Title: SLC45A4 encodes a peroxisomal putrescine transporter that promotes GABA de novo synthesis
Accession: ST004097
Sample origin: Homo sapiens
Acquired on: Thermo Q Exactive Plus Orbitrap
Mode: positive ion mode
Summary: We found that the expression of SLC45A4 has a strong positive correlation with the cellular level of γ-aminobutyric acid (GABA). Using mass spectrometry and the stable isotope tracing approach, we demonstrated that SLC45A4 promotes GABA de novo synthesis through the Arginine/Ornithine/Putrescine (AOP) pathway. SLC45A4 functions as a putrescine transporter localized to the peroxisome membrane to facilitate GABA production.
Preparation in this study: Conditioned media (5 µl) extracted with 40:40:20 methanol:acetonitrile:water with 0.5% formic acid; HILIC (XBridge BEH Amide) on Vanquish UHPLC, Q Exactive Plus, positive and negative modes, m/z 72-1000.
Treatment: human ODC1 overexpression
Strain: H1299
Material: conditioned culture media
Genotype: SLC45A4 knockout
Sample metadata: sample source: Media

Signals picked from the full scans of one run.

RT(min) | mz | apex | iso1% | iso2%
1.90 | 242.100 | 6.2e4 | - | -
1.90 | 399.179 | 5.9e4 | - | -
1.90 | 295.159 | 5.9e4 | - | -
1.90 | 292.056 | 5.9e4 | - | -
1.90 | 336.311 | 5.4e4 | - | -
1.90 | 301.056 | 5.1e4 | - | -
1.90 | 286.126 | 4.4e4 | - | -
1.91 | 384.208 | 2.1e5 | - | -
1.91 | 388.342 | 1.4e5 | - | -
1.91 | 325.197 | 1.2e5 | - | -
1.91 | 279.074 | 7.8e4 | - | -
1.91 | 183.077 | 5.7e4 | - | -
1.91 | 204.102 | 5.3e4 | - | -
1.91 | 325.212 | 4.7e4 | - | -
1.91 | 249.050 | 2.0e5 | - | -
1.91 | 287.100 | 1.3e5 | - | -
1.91 | 270.074 | 8.0e4 | - | -
1.91 | 350.327 | 7.8e4 | - | -
1.91 | 238.180 | 7.7e4 | - | -
1.91 | 210.041 | 6.4e4 | - | -
1.91 | 238.165 | 6.0e4 | - | -
1.91 | 228.196 | 5.7e4 | - | -
1.91 | 306.264 | 5.6e4 | - | -
1.91 | 316.321 | 5.4e4 | - | -
1.91 | 252.181 | 5.4e4 | - | -
1.91 | 324.275 | 5.4e4 | - | -
1.91 | 266.175 | 5.3e4 | - | -
1.91 | 291.253 | 5.2e4 | - | -
1.91 | 370.244 | 4.9e4 | - | -
1.91 | 268.176 | 4.8e4 | - | -
1.91 | 267.196 | 4.6e4 | - | -
1.92 | 247.034 | 1.3e5 | - | -
1.92 | 247.154 | 5.3e4 | - | -
1.93 | 312.363 | 4.7e4 | - | -
1.94 | 326.254 | 1.0e5 | - | -
1.94 | 242.284 | 9.0e4 | - | -
1.94 | 194.147 | 8.5e4 | - | -
1.94 | 363.228 | 7.9e4 | - | -
1.94 | 264.144 | 7.9e4 | - | -
1.94 | 388.212 | 6.9e4 | - | -
1.94 | 413.250 | 6.1e4 | - | -
1.94 | 168.139 | 5.9e4 | - | -
1.94 | 407.284 | 5.9e4 | - | -
1.94 | 338.108 | 4.7e4 | - | -
1.94 | 393.298 | 4.6e4 | - | -
1.94 | 183.052 | 4.4e4 | - | -
1.94 | 259.154 | 1.8e5 | - | -
1.94 | 281.171 | 1.5e5 | - | -
1.94 | 296.101 | 1.5e5 | - | -
1.94 | 237.145 | 1.1e5 | - | -
1.94 | 203.092 | 8.3e4 | - | -
1.95 | 243.064 | 8.5e4 | - | -
1.95 | 239.089 | 6.9e4 | - | -
1.95 | 195.150 | 6.2e4 | - | -
1.95 | 123.081 | 4.8e4 | - | -
1.95 | 284.331 | 1.8e5 | - | -
1.95 | 131.118 | 1.2e5 | - | -
1.95 | 199.073 | 7.4e4 | - | -
1.95 | 110.061 | 7.3e4 | - | -
1.95 | 267.172 | 6.3e4 | - | -
1.95 | 210.185 | 5.0e4 | - | -
1.96 | 179.128 | 7.2e4 | - | -
1.96 | 386.075 | 4.5e4 | - | -
1.97 | 304.285 | 1.9e5 | - | -
1.97 | 103.087 | 1.5e5 | - | -
1.97 | 246.243 | 1.3e5 | - | -
1.97 | 194.154 | 1.1e5 | - | -
1.97 | 140.046 | 6.0e4 | - | -
1.97 | 148.097 | 1.8e5 | - | -
1.97 | 230.140 | 1.4e5 | - | -
1.97 | 192.123 | 1.2e5 | - | -
1.97 | 322.186 | 8.9e4 | - | -
1.97 | 302.090 | 6.9e4 | - | -
1.97 | 241.095 | 6.3e4 | - | -
1.97 | 175.108 | 6.3e4 | - | -
1.97 | 172.097 | 5.7e4 | - | -
1.97 | 225.196 | 5.3e4 | - | -
1.98 | 207.018 | 2.1e5 | - | -
1.98 | 290.269 | 1.9e5 | - | -
1.98 | 237.196 | 1.7e5 | - | -
1.98 | 214.253 | 1.7e5 | - | -
1.98 | 178.986 | 1.5e5 | - | -
1.98 | 294.207 | 1.3e5 | - | -
1.98 | 760.586 | 1.1e5 | - | -
1.98 | 124.076 | 1.0e5 | - | -
1.98 | 198.186 | 8.4e4 | - | -
1.98 | 209.013 | 7.8e4 | - | -
1.98 | 270.279 | 7.5e4 | - | -
1.98 | 241.116 | 6.3e4 | - | -
1.98 | 185.129 | 6.0e4 | - | -
1.98 | 326.217 | 6.0e4 | - | -
1.98 | 115.076 | 5.4e4 | - | -
1.98 | 182.139 | 5.3e4 | - | -
1.98 | 219.175 | 1.7e5 | - | -
1.98 | 226.034 | 1.5e5 | - | -
1.98 | 416.286 | 1.4e5 | - | -
1.98 | 267.181 | 1.2e5 | - | -
1.98 | 221.079 | 1.2e5 | - | -
1.98 | 675.440 | 1.2e5 | 92 | -
1.98 | 223.154 | 1.1e5 | - | -
